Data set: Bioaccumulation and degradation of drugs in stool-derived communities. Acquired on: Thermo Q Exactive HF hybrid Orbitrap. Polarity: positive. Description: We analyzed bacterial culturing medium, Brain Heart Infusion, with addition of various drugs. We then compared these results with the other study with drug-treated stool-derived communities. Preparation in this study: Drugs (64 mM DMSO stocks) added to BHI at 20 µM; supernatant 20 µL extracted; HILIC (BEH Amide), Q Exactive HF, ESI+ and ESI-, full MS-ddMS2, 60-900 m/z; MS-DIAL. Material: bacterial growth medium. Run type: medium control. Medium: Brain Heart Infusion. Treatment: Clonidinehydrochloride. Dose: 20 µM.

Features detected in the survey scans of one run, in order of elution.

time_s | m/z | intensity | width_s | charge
166 | 345.2497 | 2.7e6 | 2 | -
166 | 360.1501 | 2.4e6 | 2 | -
166 | 422.2494 | 1.8e6 | 3 | -
166 | 357.2496 | 1.8e6 | 4 | -
166 | 557.3659 | 1.4e6 | 3 | 1
166 | 687.3326 | 1.2e6 | 2 | 2
166 | 659.3359 | 8.8e5 | 2 | -
166 | 254.6476 | 7.7e5 | 2 | -
166 | 718.3620 | 6.2e5 | 2 | -
166 | 557.2926 | 6.0e5 | 2 | -
166 | 647.3247 | 5.4e5 | 2 | -
166 | 601.3193 | 4.6e5 | 4 | -
166 | 502.3231 | 3.8e5 | 3 | -
166 | 334.1608 | 4.3e6 | 4 | 1
166 | 465.1651 | 4.2e6 | 2 | 1
166 | 375.1878 | 2.8e6 | 5 | -
166 | 368.2295 | 2.7e6 | 2 | 1
166 | 233.1496 | 2.0e6 | 2 | -
166 | 304.1614 | 1.5e6 | 2 | -
166 | 357.1881 | 1.4e6 | 2 | -
166 | 287.1169 | 1.3e6 | 2 | -
166 | 653.3619 | 1.2e6 | 2 | -
166 | 722.3173 | 1.2e6 | 3 | 1
166 | 446.2243 | 1.2e6 | 2 | -
166 | 180.0866 | 8.8e5 | 4 | -
166 | 385.2557 | 8.0e5 | 4 | -
166 | 334.1437 | 7.2e5 | 3 | -
166 | 410.1584 | 4.4e5 | 2 | -
166 | 274.1760 | 4.3e5 | 2 | -
166 | 75.0268 | 4.3e5 | 2 | -
166 | 429.7313 | 4.0e5 | 2 | -
167 | 149.0267 | 4.0e6 | 2 | -
167 | 253.0932 | 3.0e6 | 2 | -
167 | 376.1716 | 2.7e6 | 5 | 1
167 | 364.1615 | 2.0e6 | 2 | -
167 | 383.2038 | 2.0e6 | 3 | -
167 | 331.0991 | 1.1e6 | 2 | -
167 | 432.2084 | 1.0e6 | 4 | -
167 | 170.1651 | 8.1e5 | 2 | -
167 | 341.1820 | 8.0e5 | 6 | -
167 | 167.0527 | 7.8e5 | 2 | -
167 | 499.2593 | 7.1e5 | 2 | 2
167 | 253.1293 | 7.0e5 | 4 | -
167 | 409.1818 | 5.8e5 | 4 | -
167 | 502.2158 | 5.7e5 | 2 | -
167 | 368.1458 | 4.7e5 | 4 | -
167 | 230.1861 | 3.9e6 | 2 | -
167 | 340.1977 | 3.3e6 | 3 | 1
167 | 274.0920 | 1.9e6 | 4 | -
167 | 231.0975 | 1.8e6 | 2 | -
167 | 487.2167 | 1.2e6 | 2 | -
167 | 502.2511 | 1.2e6 | 3 | -
167 | 433.1925 | 9.0e5 | 3 | -
167 | 303.1453 | 8.1e5 | 2 | -
167 | 693.2489 | 6.7e5 | 2 | -
167 | 241.1296 | 5.8e5 | 4 | -
167 | 174.0955 | 3.7e5 | 3 | -
167 | 263.1061 | 3.0e6 | 2 | -
167 | 519.2290 | 2.9e6 | 2 | -
167 | 389.2031 | 2.9e6 | 3 | -
167 | 656.3800 | 2.5e6 | 3 | 1
167 | 545.3073 | 2.5e6 | 1 | 1
167 | 125.0001 | 2.4e6 | 2 | -
167 | 198.1236 | 1.6e6 | 2 | -
167 | 328.6937 | 1.5e6 | 3 | 2
167 | 361.1980 | 1.4e6 | 3 | -
167 | 265.0850 | 1.3e6 | 3 | -
167 | 440.2256 | 1.2e6 | 2 | -
167 | 423.2600 | 1.2e6 | 3 | -
167 | 408.1975 | 8.8e5 | 5 | -
167 | 333.1656 | 8.2e5 | 3 | -
167 | 296.0656 | 7.9e5 | 2 | -
167 | 98.9846 | 7.4e5 | 2 | -
167 | 136.0618 | 4.8e5 | 12 | -
168 | 184.0732 | 3.6e6 | 2 | -
168 | 64.7776 | 1.4e6 | 2 | -
168 | 259.2754 | 1.2e6 | 2 | -
168 | 256.9524 | 1.1e6 | 2 | -
168 | 608.2960 | 1.0e6 | 3 | -
168 | 650.3672 | 9.4e5 | 3 | 2
168 | 64.7787 | 9.4e5 | 2 | -
168 | 327.1661 | 9.1e5 | 6 | -
168 | 467.2615 | 8.1e5 | 4 | -
168 | 430.2772 | 7.1e5 | 5 | -
168 | 409.2440 | 6.5e5 | 3 | -
168 | 512.2516 | 5.2e5 | 5 | -
168 | 457.2403 | 4.9e5 | 8 | -
168 | 109.0689 | 3.1e6 | 2 | -
168 | 477.2191 | 2.3e6 | 2 | 1
168 | 431.2137 | 2.0e6 | 2 | -
168 | 329.1821 | 1.5e6 | 3 | -
168 | 551.2864 | 1.4e6 | 1 | -
168 | 226.1548 | 1.2e6 | 3 | -
168 | 780.4966 | 8.8e5 | 3 | 1
168 | 303.1549 | 8.3e5 | 2 | -
168 | 573.2882 | 8.2e5 | 3 | -
168 | 424.2191 | 7.2e5 | 3 | -
168 | 394.1278 | 5.3e5 | 2 | -
168 | 302.5199 | 4.8e5 | 2 | -
168 | 61.0402 | 4.8e5 | 9 | -
